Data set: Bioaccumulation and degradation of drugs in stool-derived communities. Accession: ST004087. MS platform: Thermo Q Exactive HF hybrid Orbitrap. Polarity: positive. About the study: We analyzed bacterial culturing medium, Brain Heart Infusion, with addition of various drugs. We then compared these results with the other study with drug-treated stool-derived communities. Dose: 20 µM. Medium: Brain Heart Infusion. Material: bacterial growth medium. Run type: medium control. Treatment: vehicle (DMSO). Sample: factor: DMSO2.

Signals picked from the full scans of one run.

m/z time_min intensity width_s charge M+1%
879.4270 2.63 3.4e5 2 - -
356.1931 2.63 3.3e5 2 - -
279.1375 2.64 4.8e6 4 - -
277.0854 2.64 3.9e6 2 1 12
578.2854 2.64 3.0e6 2 1 22
436.2167 2.64 1.8e6 6 - -
280.0907 2.64 1.2e6 2 - -
341.1821 2.64 8.8e5 2 - -
393.2496 2.64 7.8e5 2 - -
265.1219 2.64 6.7e5 2 - -
280.1298 2.64 5.9e5 4 - -
535.2512 2.64 5.8e5 2 - -
444.2096 2.64 5.3e5 2 - -
382.2450 2.64 5.0e5 2 - -
171.1128 2.64 4.9e5 7 - -
228.0981 2.64 4.8e5 2 - -
342.1558 2.64 4.8e5 2 - -
288.1667 2.64 4.1e5 2 - -
556.3099 2.64 4.0e5 2 - -
289.1873 2.64 3.9e5 2 - -
220.1313 2.64 3.7e5 4 - -
281.1334 2.64 3.5e5 2 - -
598.3201 2.64 3.3e5 4 - -
504.2463 2.65 1.7e6 3 1 30
239.1503 2.65 1.1e6 3 - -
171.0765 2.65 8.8e5 3 - -
241.0818 2.65 4.8e5 2 - -
687.4033 2.65 3.9e5 2 - -
465.2013 2.65 3.8e5 2 - -
276.1192 2.65 3.7e5 2 - -
201.0871 2.65 3.2e5 3 - -
239.1027 2.65 4.1e6 4 1 14
237.0904 2.65 3.9e6 2 - -
347.1563 2.65 2.1e6 2 - -
337.6792 2.65 1.7e6 3 2 44
194.1653 2.65 1.4e6 3 - -
400.2191 2.65 1.1e6 6 1 27
447.2274 2.65 1.1e6 3 1 27
259.1290 2.65 9.3e5 4 - -
74.9268 2.65 8.3e5 3 - -
